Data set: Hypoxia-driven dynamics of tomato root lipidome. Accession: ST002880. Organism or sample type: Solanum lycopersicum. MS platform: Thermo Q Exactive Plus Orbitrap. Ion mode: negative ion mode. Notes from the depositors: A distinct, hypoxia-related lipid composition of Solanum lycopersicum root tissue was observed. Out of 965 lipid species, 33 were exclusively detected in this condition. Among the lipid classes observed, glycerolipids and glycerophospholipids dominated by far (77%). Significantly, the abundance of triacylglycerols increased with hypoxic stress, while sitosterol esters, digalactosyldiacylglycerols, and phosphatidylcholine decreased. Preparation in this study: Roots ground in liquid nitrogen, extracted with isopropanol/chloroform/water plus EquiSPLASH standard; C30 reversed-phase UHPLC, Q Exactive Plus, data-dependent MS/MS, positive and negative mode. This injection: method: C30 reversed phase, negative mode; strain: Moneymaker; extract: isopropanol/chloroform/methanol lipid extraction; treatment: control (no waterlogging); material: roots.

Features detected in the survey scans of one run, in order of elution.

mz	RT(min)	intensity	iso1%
201.858	18.18	4.6e5	-
136.890	18.18	4.5e5	-
383.260	18.18	4.3e5	33
256.906	18.18	3.6e5	-
341.858	18.18	2.3e5	-
135.894	18.18	1.7e5	-
132.899	18.18	9.3e4	-
814.642	18.18	8.6e4	51
150.888	18.18	7.3e4	-
209.849	18.18	6.3e4	-
193.931	18.18	5.8e4	-
928.635	18.18	5.7e4	55
340.236	18.21	4.1e5	16
293.176	18.21	3.3e5	22
158.981	18.21	1.6e5	-
158.909	18.21	1.5e5	-
937.534	18.21	1.5e5	56
681.512	18.21	1.4e5	32
343.853	18.21	1.0e5	-
248.960	18.21	8.4e4	-
137.891	18.21	8.0e4	-
637.505	18.21	6.9e4	-
453.432	18.21	5.4e4	-
691.425	18.21	5.3e4	-
974.625	18.23	1.9e5	70
158.911	18.23	1.3e5	-
116.887	18.23	9.1e4	-
212.849	18.26	8.7e4	-
158.968	18.29	1.8e5	-
159.041	18.29	1.2e5	-
922.640	18.29	6.6e4	60
113.024	18.31	2.5e5	-
115.960	18.31	1.6e5	-
116.969	18.31	9.1e4	-
714.508	18.34	3.2e5	35
158.983	18.37	7.4e4	-
115.959	18.39	1.3e5	-
149.023	18.39	7.3e4	-
160.892	18.42	1.2e5	-
107.925	18.42	5.9e4	-
130.928	18.44	4.1e5	-
127.039	18.44	9.8e4	-
870.623	18.44	8.1e4	58
112.998	18.44	7.0e4	-
111.007	18.44	5.9e4	-
113.024	18.47	1.6e5	-
196.878	18.47	6.1e4	-
119.931	18.47	5.8e4	-
100.925	18.50	6.2e5	-
101.923	18.50	1.9e5	-
417.876	18.50	1.6e5	-
160.990	18.50	1.4e5	-
158.911	18.50	1.1e5	-
144.928	18.50	1.1e5	-
116.887	18.50	8.9e4	-
158.892	18.50	7.9e4	-
159.982	18.50	7.9e4	-
112.991	18.50	6.1e4	-
145.930	18.52	5.6e5	-
128.927	18.52	2.2e5	-
842.591	18.52	2.2e5	48
200.851	18.52	1.3e5	-
257.909	18.52	1.3e5	-
160.892	18.52	1.1e5	-
244.849	18.52	1.0e5	-
112.981	18.55	2.0e5	-
115.915	18.55	1.9e5	-
304.899	18.55	7.9e4	-
824.583	18.55	5.5e4	-
744.556	18.58	1.4e5	44
583.136	18.58	1.3e5	-
116.924	18.58	1.0e5	-
206.883	18.58	7.4e4	-
112.945	18.60	1.9e5	-
782.571	18.63	8.9e4	33
112.980	18.66	2.1e5	-
709.563	18.66	6.4e4	-
294.951	18.68	5.4e4	-
112.990	18.71	1.0e5	-
307.904	18.71	7.9e4	-
113.024	18.74	1.6e5	-
112.988	18.76	1.7e5	-
844.653	18.79	1.8e5	62
846.624	18.79	8.2e4	57
906.644	18.79	5.4e4	-
117.918	18.82	6.4e5	-
100.925	18.82	6.4e5	-
115.959	18.82	1.6e5	-
609.558	18.82	1.4e5	38
418.877	18.82	7.0e4	-
158.892	18.82	7.0e4	-
996.707	18.82	5.5e4	-
854.583	18.84	1.6e5	64
723.536	18.84	7.8e4	-
808.592	18.84	7.0e4	61
677.545	18.84	5.5e4	-
115.915	18.87	1.9e5	-
740.605	18.87	1.9e5	50
144.916	18.87	9.9e4	-
213.910	18.92	4.3e5	-
874.663	18.92	3.6e5	45
116.924	18.92	1.2e5	-
214.909	18.92	1.1e5	-
116.969	18.92	9.3e4	-
144.979	18.92	7.4e4	-
112.998	18.95	8.1e4	-
401.881	18.95	5.8e4	-
782.571	19.00	2.9e5	68
274.896	19.00	2.1e5	-
242.906	19.00	1.5e5	-
202.857	19.00	1.0e5	-
695.529	19.00	5.5e4	-
275.896	19.00	5.4e4	-
112.981	19.03	2.3e5	-
157.900	19.03	1.7e5	-
188.100	19.03	5.5e4	-
280.899	19.06	7.2e4	-
946.691	19.11	2.0e5	67
159.040	19.11	1.4e5	-
728.524	19.11	6.1e4	-
158.892	19.11	5.8e4	-
113.023	19.14	2.6e5	-
796.587	19.14	1.3e5	57
956.613	19.14	9.3e4	61
111.008	19.19	5.9e4	-
598.192	19.24	1.4e5	-
668.584	19.30	1.6e5	45
782.562	19.30	1.0e5	50
206.883	19.30	8.6e4	-
736.571	19.30	8.5e4	44
100.925	19.32	5.7e5	-
116.924	19.35	1.1e5	-
239.060	19.35	5.8e4	-
113.024	19.38	1.3e5	-
134.921	19.40	2.1e5	-
115.879	19.40	1.6e5	-
417.876	19.40	1.4e5	-
112.998	19.40	1.0e5	-
198.941	19.40	6.8e4	-
112.972	19.40	5.3e4	-
116.924	19.43	1.3e5	-
868.608	19.43	1.1e5	45
116.886	19.43	1.0e5	-
144.866	19.43	8.6e4	-
854.592	19.45	5.2e5	52
115.915	19.45	1.9e5	-
872.638	19.45	8.2e4	42
158.892	19.45	7.5e4	-
584.139	19.45	5.8e4	-
874.664	19.48	2.2e5	73
144.916	19.48	1.0e5	-
822.603	19.48	7.5e4	-
134.921	19.53	2.2e5	-
629.127	19.53	1.3e5	-
335.912	19.53	5.8e4	-
130.928	19.59	4.1e5	-
884.639	19.59	3.0e5	44
112.945	19.59	2.0e5	-
652.587	19.59	7.3e4	46
615.075	19.59	5.7e4	-
698.595	19.62	5.5e5	49
766.582	19.62	4.9e5	37
812.572	19.62	4.2e5	61
856.603	19.62	9.2e4	54
112.998	19.62	8.5e4	-
798.520	19.62	8.0e4	-
158.909	19.67	1.2e5	-
160.935	19.67	1.1e5	-
467.447	19.67	5.9e4	-
115.941	19.69	1.2e5	-
164.895	19.69	9.2e4	-
180.883	19.72	6.6e4	-
100.925	19.75	5.1e5	-
112.980	19.77	2.1e5	-
158.968	19.77	1.6e5	-
159.040	19.77	1.3e5	-
577.500	19.83	5.3e4	-
872.639	19.85	4.4e5	58
160.892	19.85	1.4e5	-
112.981	19.88	1.8e5	-
856.653	19.88	1.7e5	57
826.597	19.91	2.2e5	50
158.892	19.91	8.1e4	-
100.925	19.93	5.5e5	-
914.613	19.93	8.3e4	31
112.946	19.96	1.9e5	-
112.980	19.99	2.1e5	-
144.917	19.99	8.2e4	-
858.666	19.99	7.5e4	-
246.824	19.99	6.9e4	-
113.023	20.01	2.6e5	-
115.959	20.01	1.6e5	-
248.960	20.01	9.3e4	-
112.998	20.01	6.4e4	-
998.723	20.04	1.4e5	83
144.979	20.04	8.4e4	-
840.613	20.04	5.8e4	-
784.587	20.07	4.1e5	51
112.946	20.07	1.7e5	-
158.911	20.07	1.1e5	-
